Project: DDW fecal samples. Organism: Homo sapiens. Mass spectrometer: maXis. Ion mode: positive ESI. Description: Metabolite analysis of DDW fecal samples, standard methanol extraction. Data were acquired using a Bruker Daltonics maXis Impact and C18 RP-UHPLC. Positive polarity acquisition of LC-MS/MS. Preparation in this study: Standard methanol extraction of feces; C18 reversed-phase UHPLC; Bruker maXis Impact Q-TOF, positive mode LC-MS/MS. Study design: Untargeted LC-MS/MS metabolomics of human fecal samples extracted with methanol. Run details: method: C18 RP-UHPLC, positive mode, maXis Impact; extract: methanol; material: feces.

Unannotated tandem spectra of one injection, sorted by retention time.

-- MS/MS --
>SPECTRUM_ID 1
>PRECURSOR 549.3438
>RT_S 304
Product m/z,int
300.1824,999
331.0618,516
299.1759,507
295.0862,398
313.0949,388
549.3441,342
215.0228,252
301.1857,214
197.0116,195
425.2671,170

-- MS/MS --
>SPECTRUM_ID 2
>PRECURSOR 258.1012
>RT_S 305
Product m/z,int
215.0235,999
197.0119,806
179.0010,611
105.0337,424
160.9900,287
184.0043,218
165.9921,142
163.0800,116
216.0267,72
147.9828,69

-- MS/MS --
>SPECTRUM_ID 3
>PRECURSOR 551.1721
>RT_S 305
Product m/z,int
331.0615,999
295.0852,865
313.0959,734
300.1827,633
215.0229,459
197.0124,387
299.1736,283
179.0031,251
333.0624,210
549.3469,185

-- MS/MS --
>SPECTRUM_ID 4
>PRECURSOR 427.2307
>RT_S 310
Product m/z,int
427.2292,999
425.2507,113
387.2035,84
285.0774,35
369.2009,34
351.1820,26
247.0872,23

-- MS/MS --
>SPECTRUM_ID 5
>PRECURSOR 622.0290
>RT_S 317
Product m/z,int
622.0287,999
540.0061,121
477.9887,47
558.0160,46
475.9936,26
393.9724,24
455.9872,23
413.9753,17
541.0083,17
415.9723,13

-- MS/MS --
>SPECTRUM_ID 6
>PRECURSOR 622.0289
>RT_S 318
Product m/z,int
622.0284,999
540.0062,118
477.9892,48
558.0164,47
393.9702,28
475.9945,26
455.9881,20
413.9752,19
415.9723,19
541.0092,16

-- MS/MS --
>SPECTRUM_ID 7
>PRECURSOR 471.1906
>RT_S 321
Product m/z,int
245.0693,999
471.1891,958
263.0807,858
301.0952,825
227.0586,354
319.1068,297
283.0870,229
302.0979,199
264.0860,142
209.0502,121

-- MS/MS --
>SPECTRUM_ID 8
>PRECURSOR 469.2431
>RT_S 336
Product m/z,int
469.2408,999
233.0788,197
381.0967,188

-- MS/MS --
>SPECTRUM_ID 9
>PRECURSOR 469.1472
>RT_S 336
Product m/z,int
469.1476,999
381.0978,39
233.0785,39
277.0672,35
237.1026,32

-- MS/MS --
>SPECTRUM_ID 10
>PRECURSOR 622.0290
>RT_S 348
Product m/z,int
622.0288,999
540.0054,115
477.9898,46
558.0153,39
475.9932,28
393.9710,28
455.9860,23
415.9724,20
413.9776,17
331.9529,14

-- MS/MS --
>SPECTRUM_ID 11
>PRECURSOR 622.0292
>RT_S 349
Product m/z,int
622.0289,999
540.0056,121
477.9897,47
558.0162,44
475.9943,28
393.9703,28
455.9883,21
413.9770,19
415.9717,17
541.0089,13

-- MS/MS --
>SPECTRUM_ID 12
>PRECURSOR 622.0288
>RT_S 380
Product m/z,int
622.0287,999
540.0062,122
558.0160,46
477.9889,44
475.9930,27
393.9709,23
455.9881,21
413.9781,21
541.0089,17
415.9710,16
